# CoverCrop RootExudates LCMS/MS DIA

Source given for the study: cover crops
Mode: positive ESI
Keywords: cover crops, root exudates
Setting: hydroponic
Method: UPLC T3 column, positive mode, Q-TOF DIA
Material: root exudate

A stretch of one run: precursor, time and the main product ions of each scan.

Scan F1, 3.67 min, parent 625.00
#1 506.331  159
#2 497.248  72
#3 496.244  268
#4 393.209  177
#5 354.101  201
#6 303.141  86
#7 289.163  80
#8 193.051  123
#9 192.048  999
#10 166.054  64
#11 162.038  172
#12 130.065  53
#13 128.050  64
#14 84.960  49

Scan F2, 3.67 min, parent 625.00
#1 506.331  203
#2 497.247  92
#3 496.244  333
#4 393.209  77
#5 354.101  181
#6 303.141  115
#7 289.162  105
#8 193.051  119
#9 192.048  999
#10 166.054  80
#11 162.038  220
#12 130.066  67
#13 128.049  68
#14 91.055  69

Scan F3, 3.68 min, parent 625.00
#1 506.331  293
#2 497.248  123
#3 496.244  422
#4 493.300  93
#5 354.101  160
#6 303.142  145
#7 289.162  147
#8 193.051  121
#9 192.048  999
#10 166.054  79
#11 162.038  243
#12 130.066  78
#13 128.051  83
#14 91.054  85

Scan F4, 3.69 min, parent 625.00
#1 507.334  118
#2 506.331  475
#3 497.247  146
#4 496.244  499
#5 493.299  149
#6 354.101  137
#7 303.142  145
#8 289.163  214
#9 193.052  130
#10 192.048  999
#11 162.038  244
#12 130.065  76
#13 128.050  84
#14 91.055  86

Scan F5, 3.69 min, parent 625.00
#1 507.334  181
#2 506.331  694
#3 497.247  146
#4 496.243  495
#5 493.299  141
#6 354.101  135
#7 303.142  157
#8 289.162  236
#9 193.051  124
#10 192.048  999
#11 162.038  208
#12 130.065  66
#13 112.112  68
#14 91.054  73

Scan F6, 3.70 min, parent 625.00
#1 507.334  196
#2 506.331  774
#3 497.247  145
#4 496.244  539
#5 493.300  106
#6 477.230  64
#7 354.101  135
#8 303.141  136
#9 289.162  209
#10 193.051  125
#11 192.048  999
#12 162.038  201
#13 130.065  69
#14 128.051  74

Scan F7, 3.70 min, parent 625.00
#1 507.334  157
#2 506.331  626
#3 497.247  153
#4 496.244  590
#5 493.299  77
#6 477.228  77
#7 436.222  69
#8 354.100  125
#9 303.141  165
#10 289.162  166
#11 193.051  129
#12 192.048  999
#13 162.038  204
#14 130.065  75

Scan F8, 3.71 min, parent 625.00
#1 507.333  99
#2 506.331  409
#3 497.247  175
#4 496.244  613
#5 493.299  71
#6 477.229  77
#7 354.101  124
#8 303.141  180
#9 289.163  120
#10 193.051  119
#11 192.048  999
#12 162.038  207
#13 130.066  73
#14 128.050  71

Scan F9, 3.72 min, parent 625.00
#1 506.330  236
#2 497.247  171
#3 496.244  623
#4 493.300  83
#5 479.221  71
#6 477.230  75
#7 354.101  124
#8 303.141  157
#9 289.163  101
#10 193.051  125
#11 192.048  999
#12 162.038  222
#13 130.066  78
#14 128.050  76

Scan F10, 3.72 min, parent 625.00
#1 506.330  138
#2 497.248  139
#3 496.244  532
#4 493.300  77
#5 477.229  65
#6 354.101  120
#7 303.142  109
#8 289.162  76
#9 193.051  114
#10 192.048  999
#11 162.038  192
#12 130.065  74
#13 128.050  64
#14 112.113  63

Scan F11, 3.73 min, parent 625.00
#1 506.331  130
#2 497.247  126
#3 496.244  431
#4 493.299  52
#5 479.221  52
#6 354.101  128
#7 303.142  60
#8 289.162  54
#9 193.051  123
#10 192.048  999
#11 162.038  136
#12 131.072  48
#13 130.065  61
#14 128.051  61

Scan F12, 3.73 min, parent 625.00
#1 506.331  156
#2 497.247  157
#3 496.244  556
#4 479.221  69
#5 478.233  42
#6 408.144  42
#7 354.101  125
#8 194.045  48
#9 193.051  119
#10 192.048  999
#11 162.038  110
#12 131.072  42
#13 130.065  61
#14 128.050  54

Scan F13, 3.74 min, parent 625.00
#1 507.334  44
#2 506.331  180
#3 498.250  47
#4 497.247  289
#5 496.244  999
#6 479.220  125
#7 478.233  72
#8 408.145  70
#9 354.101  119
#10 193.051  115
#11 192.048  939
#12 162.038  108
#13 130.065  59
#14 128.050  53

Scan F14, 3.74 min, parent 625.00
#1 506.331  100
#2 498.251  47
#3 497.247  286
#4 496.469  35
#5 496.244  999
#6 479.220  122
#7 478.234  71
#8 408.144  69
#9 354.101  70
#10 325.107  45
#11 193.051  61
#12 192.048  511
#13 162.038  87
#14 130.065  36

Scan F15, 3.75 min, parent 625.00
#1 506.331  63
#2 498.250  46
#3 497.247  288
#4 496.244  999
#5 479.220  122
#6 478.233  73
#7 477.230  44
#8 436.223  39
#9 408.145  67
#10 354.101  41
#11 325.107  42
#12 193.051  36
#13 192.048  307
#14 162.038  103

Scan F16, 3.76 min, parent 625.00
#1 506.329  47
#2 498.249  47
#3 497.247  277
#4 496.244  999
#5 479.220  119
#6 478.234  76
#7 477.230  79
#8 436.223  96
#9 408.144  65
#10 347.167  53
#11 325.106  48
#12 302.060  46
#13 192.048  210
#14 162.037  240

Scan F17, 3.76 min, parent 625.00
#1 497.247  287
#2 496.244  999
#3 479.221  112
#4 478.233  92
#5 477.230  158
#6 437.228  83
#7 436.222  220
#8 347.167  89
#9 324.091  71
#10 319.173  82
#11 302.060  141
#12 192.048  146
#13 163.041  91
#14 162.038  614

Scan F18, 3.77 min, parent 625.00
#1 497.247  245
#2 496.244  888
#3 477.230  190
#4 437.230  199
#5 436.223  403
#6 347.168  158
#7 319.171  114
#8 302.060  324
#9 279.094  119
#10 225.113  119
#11 215.025  114
#12 192.048  125
#13 163.041  143
#14 162.038  999

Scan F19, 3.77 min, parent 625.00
#1 497.246  239
#2 496.244  863
#3 477.228  160
#4 451.214  158
#5 437.233  443
#6 436.222  463
#7 347.167  241
#8 302.060  594
#9 279.094  175
#10 225.113  258
#11 201.047  160
#12 163.042  172
#13 162.038  999
#14 112.113  162

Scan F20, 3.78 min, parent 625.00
#1 497.248  284
#2 496.244  999
#3 493.299  182
#4 451.214  250
#5 438.238  200
#6 437.234  954
#7 436.223  358
#8 347.167  319
#9 302.060  789
#10 279.094  181
#11 225.113  289
#12 162.038  739
#13 112.113  184
#14 84.960  179

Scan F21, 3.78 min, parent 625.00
#1 497.247  174
#2 496.244  656
#3 493.299  143
#4 451.216  180
#5 438.238  199
#6 437.236  999
#7 436.225  121
#8 347.168  155
#9 302.060  417
#10 279.093  108
#11 201.048  94
#12 162.038  202
#13 112.113  104
#14 84.960  99

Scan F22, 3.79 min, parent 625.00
#1 497.247  135
#2 496.244  487
#3 493.300  102
#4 451.214  129
#5 438.239  193
#6 437.236  999
#7 347.168  86
#8 333.188  50
#9 302.060  212
#10 279.095  59
#11 201.048  53
#12 162.037  77
#13 112.112  55
#14 84.960  54

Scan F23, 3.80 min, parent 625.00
#1 497.247  105
#2 496.244  370
#3 493.299  67
#4 453.209  39
#5 451.215  88
#6 438.239  194
#7 437.236  999
#8 347.168  65
#9 333.189  43
#10 302.060  136
#11 279.094  36
#12 201.048  37
#13 162.038  40
#14 133.085  39

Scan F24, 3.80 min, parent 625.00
#1 497.247  73
#2 496.244  255
#3 493.300  41
#4 453.210  44
#5 451.215  72
#6 439.241  29
#7 438.239  194
#8 437.448  32
#9 437.236  999
#10 347.168  55
#11 333.188  49
#12 302.060  121
#13 133.086  39
#14 112.113  29

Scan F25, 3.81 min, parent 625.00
#1 497.247  44
#2 496.244  161
#3 493.299  30
#4 453.210  43
#5 451.215  56
#6 439.241  30
#7 438.239  190
#8 437.447  36
#9 437.236  999
#10 362.242  30
#11 347.168  36
#12 333.189  51
#13 302.060  143
#14 133.086  38

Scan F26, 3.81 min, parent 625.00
#1 497.247  29
#2 496.244  101
#3 453.210  41
#4 451.215  50
#5 439.241  32
#6 438.239  191
#7 437.447  37
#8 437.235  999
#9 362.242  30
#10 333.188  36
#11 303.063  30
#12 302.060  176
#13 287.037  35
#14 133.086  41

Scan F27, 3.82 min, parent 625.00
#1 496.244  77
#2 493.299  24
#3 453.210  40
#4 451.215  43
#5 439.242  31
#6 438.239  189
#7 437.448  37
#8 437.236  999
#9 303.062  26
#10 302.060  172
#11 287.037  34
#12 256.055  24
#13 174.055  24
#14 133.086  39

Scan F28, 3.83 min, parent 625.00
#1 496.244  71
#2 453.209  40
#3 451.214  43
#4 439.241  32
#5 438.239  187
#6 437.447  39
#7 437.236  999
#8 436.224  21
#9 303.063  20
#10 302.060  122
#11 287.037  25
#12 174.056  26
#13 133.086  41
#14 89.060  23

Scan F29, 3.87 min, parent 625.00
#1 507.316  37
#2 497.248  51
#3 496.244  187
#4 453.210  43
#5 451.215  56
#6 439.241  31
#7 438.239  186
#8 437.447  39
#9 437.236  999
#10 348.167  44
#11 174.055  61
#12 159.032  23
#13 133.086  41
#14 87.080  22

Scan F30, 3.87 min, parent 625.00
#1 507.315  104
#2 497.248  166
#3 496.245  580
#4 479.220  47
#5 451.215  64
#6 438.239  186
#7 437.236  999
#8 436.224  57
#9 408.145  59
#10 348.168  87
#11 347.167  44
#12 174.055  103
#13 162.039  48
#14 91.054  55

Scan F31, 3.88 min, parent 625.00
#1 619.415  96
#2 507.315  239
#3 497.248  298
#4 496.244  999
#5 438.238  113
#6 437.235  652
#7 436.223  171
#8 408.145  108
#9 348.168  95
#10 347.167  100
#11 201.049  86
#12 174.055  109
#13 162.038  98
#14 91.054  132

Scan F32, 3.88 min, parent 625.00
#1 619.416  158
#2 507.315  377
#3 497.248  294
#4 496.244  999
#5 437.233  315
#6 436.223  293
#7 408.145  104
#8 395.215  127
#9 347.168  141
#10 201.049  102
#11 192.102  165
#12 162.038  123
#13 91.054  183
#14 84.960  97

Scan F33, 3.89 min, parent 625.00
#1 619.416  240
#2 508.318  144
#3 507.315  617
#4 497.247  273
#5 496.244  999
#6 437.230  211
#7 436.222  400
#8 395.215  226
#9 347.168  143
#10 279.093  153
#11 201.048  167
#12 192.102  323
#13 162.039  186
#14 91.054  280

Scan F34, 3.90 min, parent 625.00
#1 619.416  370
#2 584.438  175
#3 508.319  185
#4 507.316  879
#5 497.248  289
#6 496.244  999
#7 437.230  172
#8 436.223  376
#9 395.216  291
#10 279.094  185
#11 201.047  183
#12 192.102  482
#13 162.039  192
#14 91.054  355

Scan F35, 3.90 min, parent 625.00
#1 619.415  390
#2 584.437  197
#3 521.256  211
#4 508.318  235
#5 507.315  999
#6 497.248  286
#7 496.244  904
#8 436.223  269
#9 395.215  306
#10 259.152  166
#11 201.048  178
#12 192.102  509
#13 150.091  169
#14 91.055  350

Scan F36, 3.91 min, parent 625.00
#1 619.416  316
#2 584.437  149
#3 521.256  154
#4 508.319  224
#5 507.315  999
#6 497.248  194
#7 496.244  629
#8 436.223  177
#9 395.215  237
#10 279.094  111
#11 192.102  410
#12 150.092  131
#13 91.054  245
#14 84.960  116

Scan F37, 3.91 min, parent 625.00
#1 619.416  255
#2 584.439  105
#3 521.258  138
#4 508.319  246
#5 507.316  999
#6 497.248  131
#7 496.244  483
#8 436.223  145
#9 395.215  205
#10 259.152  99
#11 192.103  348
#12 150.091  111
#13 91.054  222
#14 84.960  96

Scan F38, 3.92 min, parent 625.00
#1 619.415  258
#2 584.438  116
#3 521.257  135
#4 508.319  247
#5 507.316  999
#6 497.248  138
#7 496.245  500
#8 436.223  170
#9 395.216  252
#10 347.168  100
#11 259.152  93
#12 192.102  332
#13 150.091  106
#14 91.055  291

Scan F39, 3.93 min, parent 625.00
#1 620.419  112
#2 619.416  384
#3 584.438  146
#4 521.257  161
#5 508.319  241
#6 507.316  999
#7 497.247  172
#8 496.244  591
#9 436.223  216
#10 395.215  439
#11 347.168  132
#12 201.048  116
#13 192.102  321
#14 91.055  419

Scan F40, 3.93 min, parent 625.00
#1 620.418  187
#2 619.416  571
#3 584.439  195
#4 554.221  158
#5 521.257  183
#6 508.318  265
#7 507.316  999
#8 497.248  264
#9 496.244  902
#10 436.223  271
#11 395.216  663
#12 347.168  202
#13 192.102  235
#14 91.054  542

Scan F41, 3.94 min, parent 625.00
#1 620.418  156
#2 619.416  482
#3 584.438  116
#4 554.221  150
#5 521.257  146
#6 508.318  169
#7 507.315  662
#8 497.248  290
#9 496.244  999
#10 436.223  185
#11 408.145  167
#12 395.215  421
#13 347.167  161
#14 91.055  316

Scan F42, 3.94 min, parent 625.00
#1 619.416  293
#2 554.221  104
#3 521.257  125
#4 508.319  117
#5 507.315  475
#6 497.247  281
#7 496.244  999
#8 436.223  146
#9 408.145  170
#10 395.216  208
#11 347.168  130
#12 333.188  93
#13 170.117  94
#14 91.055  151

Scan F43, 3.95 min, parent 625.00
#1 619.416  248
#2 521.256  143
#3 508.319  128
#4 507.315  516
#5 497.248  285
#6 496.244  999
#7 436.223  159
#8 408.144  172
#9 395.216  142
#10 347.167  141
#11 333.189  133
#12 170.118  123
#13 109.102  88
#14 91.054  102

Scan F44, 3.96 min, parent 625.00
#1 619.415  347
#2 521.256  200
#3 508.318  229
#4 507.315  912
#5 497.247  293
#6 496.244  999
#7 436.223  213
#8 408.145  179
#9 395.216  154
#10 347.167  222
#11 333.188  240
#12 231.060  136
#13 170.118  151
#14 91.054  122

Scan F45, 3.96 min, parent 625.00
#1 620.419  128
#2 619.415  390
#3 521.257  126
#4 508.318  250
#5 507.315  999
#6 497.247  162
#7 496.244  550
#8 436.223  206
#9 395.215  139
#10 359.081  119
#11 347.168  238
#12 333.188  244
#13 231.060  149
#14 91.054  108

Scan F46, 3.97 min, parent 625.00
#1 620.418  101
#2 619.415  329
#3 508.318  253
#4 507.315  999
#5 497.246  93
#6 496.244  314
#7 436.223  169
#8 395.215  154
#9 359.081  150
#10 347.167  230
#11 333.188  223
#12 231.060  113
#13 117.058  92
#14 91.054  100

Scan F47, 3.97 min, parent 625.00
#1 619.415  252
#2 508.318  249
#3 507.315  999
#4 496.244  256
#5 481.262  145
#6 436.223  177
#7 395.216  192
#8 391.193  88
#9 359.081  180
#10 347.168  253
#11 333.188  215
#12 313.076  95
#13 117.058  87
#14 91.054  82

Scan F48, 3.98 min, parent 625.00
#1 619.418  224
#2 508.320  233
#3 507.317  999
#4 496.246  297
#5 481.263  408
#6 436.224  298
#7 395.217  225
#8 391.195  134
#9 359.082  215
#10 347.169  318
#11 333.189  249
#12 117.058  112
#13 91.055  149
#14 84.960  187

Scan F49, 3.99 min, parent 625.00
#1 619.415  255
#2 508.319  263
#3 507.316  999
#4 496.245  313
#5 482.266  204
#6 481.262  985
#7 437.227  151
#8 436.223  549
#9 395.216  228
#10 391.194  174
#11 359.081  251
#12 347.168  360
#13 333.189  363
#14 313.076  138

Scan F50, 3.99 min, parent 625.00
#1 619.415  151
#2 508.318  125
#3 507.315  494
#4 496.244  126
#5 482.266  199
#6 481.262  999
#7 437.227  113
#8 436.223  401
#9 395.215  116
#10 391.194  101
#11 359.081  144
#12 347.167  182
#13 333.188  261
#14 265.086  88

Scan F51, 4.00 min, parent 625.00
#1 619.416  121
#2 508.318  96
#3 507.315  411
#4 496.245  60
#5 495.242  64
#6 482.265  198
#7 481.262  999
#8 437.227  69
#9 436.223  252
#10 395.215  62
#11 359.081  123
#12 347.167  114
#13 333.188  183
#14 313.076  71

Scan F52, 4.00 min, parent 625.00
#1 619.415  121
#2 508.318  109
#3 507.315  444
#4 497.236  53
#5 495.241  50
#6 482.266  206
#7 481.262  999
#8 436.223  124
#9 359.081  139
#10 347.168  80
#11 333.189  110
#12 313.076  77
#13 256.054  49
#14 133.086  45

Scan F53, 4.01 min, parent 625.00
#1 619.415  118
#2 508.318  103
#3 507.315  416
#4 497.237  53
#5 495.242  44
#6 482.266  209
#7 481.262  999
#8 436.223  60
#9 359.081  146
#10 347.168  62
#11 333.189  59
#12 313.076  85
#13 256.055  52
#14 133.086  43

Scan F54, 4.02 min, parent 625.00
#1 620.418  38
#2 619.415  115
#3 508.319  84
#4 507.315  334
#5 497.236  54
#6 495.242  42
#7 483.267  37
#8 482.266  202
#9 481.262  999
#10 359.081  121
#11 347.168  54
#12 313.076  69
#13 256.054  40
#14 133.086  41

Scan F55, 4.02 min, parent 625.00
#1 620.418  40
#2 619.415  124
#3 508.319  65
#4 507.316  266
#5 497.237  53
#6 495.241  39
#7 483.267  37
#8 482.266  204
#9 481.484  36
#10 481.262  999
#11 359.081  77
#12 347.168  54
#13 313.076  42
#14 133.086  42

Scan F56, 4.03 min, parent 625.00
#1 620.419  42
#2 619.416  130
#3 508.319  67
#4 507.316  256
#5 497.238  61
#6 495.242  36
#7 483.269  37
#8 482.267  210
#9 481.485  36
#10 481.263  999
#11 391.194  43
#12 359.082  40
#13 347.169  58
#14 133.086  41

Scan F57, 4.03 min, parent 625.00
#1 620.418  37
#2 619.415  115
#3 508.319  50
#4 507.316  198
#5 497.237  58
#6 496.244  38
#7 483.267  38
#8 482.266  210
#9 481.484  37
#10 481.262  999
#11 391.194  46
#12 347.168  44
#13 333.189  33
#14 133.086  42

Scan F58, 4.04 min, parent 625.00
#1 620.419  38
#2 619.416  123
#3 508.319  40
#4 507.316  161
#5 497.237  83
#6 495.242  36
#7 483.269  40
#8 482.266  187
#9 481.262  999
#10 459.280  40
#11 391.194  36
#12 377.214  34
#13 133.086  63
#14 89.060  33

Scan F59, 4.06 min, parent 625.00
#1 620.418  22
#2 619.415  68
#3 508.319  46
#4 507.315  185
#5 497.237  51
#6 495.241  61
#7 483.268  35
#8 482.266  205
#9 481.484  37
#10 481.262  999
#11 459.280  29
#12 321.095  26
#13 133.086  43
#14 89.060  22

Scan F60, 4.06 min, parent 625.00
#1 620.417  48
#2 619.415  159
#3 606.385  41
#4 508.319  109
#5 507.315  451
#6 497.238  54
#7 495.242  77
#8 483.268  34
#9 482.266  197
#10 481.262  999
#11 336.226  33
#12 133.087  46
#13 112.113  36
#14 84.960  34

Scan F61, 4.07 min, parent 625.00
#1 620.419  138
#2 619.414  418
#3 606.383  138
#4 508.318  252
#5 507.315  999
#6 495.241  89
#7 482.266  198
#8 481.262  952
#9 336.226  127
#10 279.094  92
#11 201.049  89
#12 112.113  106
#13 84.960  106
#14 83.086  106

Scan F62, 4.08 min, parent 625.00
#1 620.418  206
#2 619.415  673
#3 606.384  233
#4 508.319  228
#5 507.315  999
#6 497.285  171
#7 494.283  170
#8 481.263  460
#9 336.226  350
#10 180.071  171
#11 112.113  167
#12 91.054  161
#13 84.960  166
#14 83.086  235

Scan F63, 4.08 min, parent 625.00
#1 620.420  290
#2 619.415  999
#3 606.384  365
#4 565.285  350
#5 507.315  792
#6 497.285  355
#7 494.283  303
#8 336.226  963
#9 279.095  312
#10 201.048  327
#11 180.070  315
#12 112.113  339
#13 91.054  335
#14 83.086  431

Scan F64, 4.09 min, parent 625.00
#1 619.414  799
#2 606.384  360
#3 565.287  539
#4 507.315  389
#5 497.285  426
#6 427.194  316
#7 336.226  999
#8 279.094  314
#9 201.048  342
#10 118.065  343
#11 112.112  356
#12 91.054  391
#13 84.960  335
#14 83.086  438

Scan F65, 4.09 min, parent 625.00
#1 619.414  854
#2 606.383  636
#3 565.284  856
#4 497.286  626
#5 427.194  587
#6 336.226  999
#7 279.094  474
#8 201.048  558
#9 162.038  470
#10 118.065  553
#11 117.058  497
#12 112.113  650
#13 91.054  821
#14 83.086  484

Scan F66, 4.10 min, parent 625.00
#1 619.414  874
#2 606.384  929
#3 565.285  999
#4 526.133  583
#5 497.286  676
#6 427.193  579
#7 279.094  529
#8 201.048  540
#9 162.039  590
#10 118.065  654
#11 117.058  589
#12 112.113  620
#13 91.054  863
#14 84.960  552

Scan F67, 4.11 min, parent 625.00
#1 619.414  999
#2 606.384  750
#3 565.287  811
#4 526.131  435
#5 497.286  562
#6 427.193  510
#7 391.194  553
#8 279.093  470
#9 201.047  430
#10 162.039  513
#11 118.065  505
#12 112.112  523
#13 91.054  589
#14 84.960  450

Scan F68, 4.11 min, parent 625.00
#1 620.418  396
#2 619.415  999
#3 606.384  534
#4 565.287  572
#5 497.286  574
#6 494.285  300
#7 475.326  455
#8 427.194  490
#9 391.195  508
#10 201.049  290
#11 162.039  383
#12 112.113  371
#13 91.054  323
#14 84.961  344

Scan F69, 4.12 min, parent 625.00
#1 620.414  379
#2 619.415  999
#3 606.384  516
#4 565.288  745
#5 497.285  959
#6 494.284  328
#7 475.325  554
#8 427.194  664
#9 391.194  570
#10 279.094  319
#11 201.047  299
#12 162.037  328
#13 112.113  423
#14 84.960  351

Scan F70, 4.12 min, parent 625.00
#1 619.415  484
#2 606.384  388
#3 565.287  720
#4 498.289  232
#5 497.286  999
#6 494.283  254
#7 475.326  439
#8 427.193  439
#9 391.194  369
#10 279.093  217
#11 201.047  222
#12 162.038  329
#13 112.112  324
#14 84.960  225

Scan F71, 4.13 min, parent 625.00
#1 619.412  292
#2 606.385  512
#3 565.286  999
#4 526.134  254
#5 497.286  892
#6 475.326  560
#7 427.195  312
#8 391.195  317
#9 303.178  311
#10 279.092  250
#11 201.048  273
#12 162.038  313
#13 112.112  328
#14 84.960  268

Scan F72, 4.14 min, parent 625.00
#1 606.383  704
#2 565.284  999
#3 526.133  304
#4 497.285  615
#5 475.326  982
#6 461.274  338
#7 391.195  314
#8 303.177  446
#9 279.094  368
#10 201.047  361
#11 162.039  514
#12 154.050  427
#13 112.113  393
#14 84.960  341

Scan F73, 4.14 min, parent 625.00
#1 606.383  585
#2 565.285  429
#3 476.328  239
#4 475.325  999
#5 461.272  325
#6 391.194  216
#7 303.178  451
#8 279.094  270
#9 201.048  271
#10 162.038  342
#11 154.051  326
#12 112.112  262
#13 91.054  218
#14 84.960  252

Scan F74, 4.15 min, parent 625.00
#1 606.384  558
#2 476.329  240
#3 475.325  999
#4 461.273  244
#5 391.193  249
#6 303.178  518
#7 279.095  255
#8 201.047  237
#9 162.038  307
#10 160.065  202
#11 154.051  295
#12 112.113  290
#13 91.054  238
#14 84.960  251

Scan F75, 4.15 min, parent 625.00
#1 606.384  679
#2 525.287  742
#3 475.325  999
#4 435.216  302
#5 391.194  400
#6 303.178  712
#7 279.094  321
#8 273.160  277
#9 201.048  356
#10 162.039  364
#11 154.050  350
#12 112.113  388
#13 91.054  260
#14 84.960  381

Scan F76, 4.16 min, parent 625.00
#1 606.383  226
#2 539.267  137
#3 526.292  211
#4 525.288  999
#5 475.326  239
#6 435.217  158
#7 391.195  169
#8 303.177  276
#9 279.095  140
#10 273.160  150
#11 201.047  133
#12 162.038  137
#13 112.112  162
#14 84.960  135

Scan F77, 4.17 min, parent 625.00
#1 606.384  83
#2 539.266  89
#3 526.292  224
#4 525.288  999
#5 436.223  64
#6 435.218  71
#7 391.194  74
#8 317.157  63
#9 303.178  131
#10 279.095  66
#11 273.159  58
#12 201.049  68
#13 112.112  72
#14 84.960  61

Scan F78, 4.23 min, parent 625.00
#1 621.401  35
#2 620.399  109
#3 541.262  58
#4 539.267  79
#5 527.293  44
#6 526.292  226
#7 525.520  36
#8 525.288  999
#9 503.306  36
#10 435.220  44
#11 391.194  94
#12 377.215  107
#13 303.176  31
#14 133.086  50

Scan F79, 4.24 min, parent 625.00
#1 621.403  84
#2 620.400  281
#3 539.268  108
#4 526.292  219
#5 525.288  999
#6 435.220  113
#7 421.240  73
#8 405.174  69
#9 391.194  265
#10 377.215  206
#11 372.192  83
#12 317.158  72
#13 303.176  87
#14 243.150  93

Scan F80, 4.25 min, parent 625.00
#1 621.403  284
#2 620.399  874
#3 526.293  200
#4 525.288  999
#5 435.220  306
#6 421.240  350
#7 405.174  203
#8 391.194  839
#9 377.215  683
#10 372.192  396
#11 317.158  196
#12 303.176  266
#13 243.149  429
#14 149.023  174

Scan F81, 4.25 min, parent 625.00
#1 621.403  280
#2 620.399  942
#3 525.287  252
#4 435.219  308
#5 421.240  436
#6 405.174  232
#7 391.194  783
#8 377.215  999
#9 372.192  480
#10 317.158  218
#11 303.177  257
#12 281.151  199
#13 243.149  469
#14 149.024  337

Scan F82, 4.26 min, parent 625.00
#1 621.402  284
#2 620.399  911
#3 609.310  203
#4 435.220  194
#5 421.240  286
#6 405.174  189
#7 391.194  546
#8 377.215  999
#9 372.192  307
#10 365.121  414
#11 317.157  165
#12 281.153  244
#13 243.149  296
#14 149.024  435

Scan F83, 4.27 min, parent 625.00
#1 621.403  333
#2 620.400  999
#3 609.311  189
#4 508.300  160
#5 405.174  152
#6 391.194  408
#7 377.215  700
#8 372.192  149
#9 365.121  784
#10 281.153  376
#11 204.981  148
#12 149.024  495
#13 121.029  176
#14 112.112  161

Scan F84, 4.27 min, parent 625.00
#1 621.402  307
#2 620.399  983
#3 609.310  166
#4 508.298  147
#5 391.194  294
#6 377.214  393
#7 366.125  179
#8 365.121  999
#9 281.152  356
#10 204.981  133
#11 199.076  120
#12 149.024  449
#13 121.029  144
#14 112.112  148

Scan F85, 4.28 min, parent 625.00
#1 621.403  259
#2 620.399  798
#3 609.309  124
#4 508.300  111
#5 391.194  227
#6 377.214  235
#7 366.126  164
#8 365.121  999
#9 331.166  96
#10 281.153  185
#11 204.982  101
#12 149.024  346
#13 121.028  110
#14 112.112  86

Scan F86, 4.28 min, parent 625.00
#1 621.402  231
#2 620.399  704
#3 609.309  136
#4 508.299  116
#5 391.194  198
#6 377.215  227
#7 366.125  173
#8 365.121  999
#9 337.248  82
#10 331.166  118
#11 281.152  87
#12 204.981  92
#13 149.024  285
#14 121.029  106

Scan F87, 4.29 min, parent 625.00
#1 621.402  205
#2 620.399  641
#3 609.310  163
#4 508.299  159
#5 391.194  156
#6 377.214  245
#7 366.125  161
#8 365.121  999
#9 337.249  115
#10 331.166  133
#11 204.981  111
#12 162.038  77
#13 149.024  347
#14 121.029  127

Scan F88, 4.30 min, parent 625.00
#1 621.403  198
#2 620.399  630
#3 609.310  149
#4 508.299  249
#5 391.194  79
#6 377.214  189
#7 366.125  179
#8 365.121  999
#9 337.249  148
#10 331.166  139
#11 204.981  131
#12 162.038  81
#13 149.023  418
#14 121.029  155

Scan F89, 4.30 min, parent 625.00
#1 621.402  249
#2 620.399  768
#3 609.309  93
#4 509.302  85
#5 508.299  340
#6 377.214  107
#7 366.125  176
#8 365.121  999
#9 337.249  129
#10 331.166  110
#11 204.981  138
#12 162.038  106
#13 149.024  434
#14 121.029  148

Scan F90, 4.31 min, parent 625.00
#1 621.402  301
#2 620.399  932
#3 509.302  81
#4 508.299  324
#5 366.125  176
#6 365.121  999
#7 337.248  86
#8 331.167  72
#9 311.182  87
#10 204.981  92
#11 162.038  137
#12 149.024  317
#13 121.029  109
#14 112.113  79

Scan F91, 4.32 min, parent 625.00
#1 621.403  265
#2 620.400  808
#3 598.418  56
#4 509.302  53
#5 508.299  228
#6 475.326  58
#7 435.221  60
#8 366.125  176
#9 365.121  999
#10 337.249  59
#11 311.183  91
#12 162.038  109
#13 149.024  143
#14 112.113  63
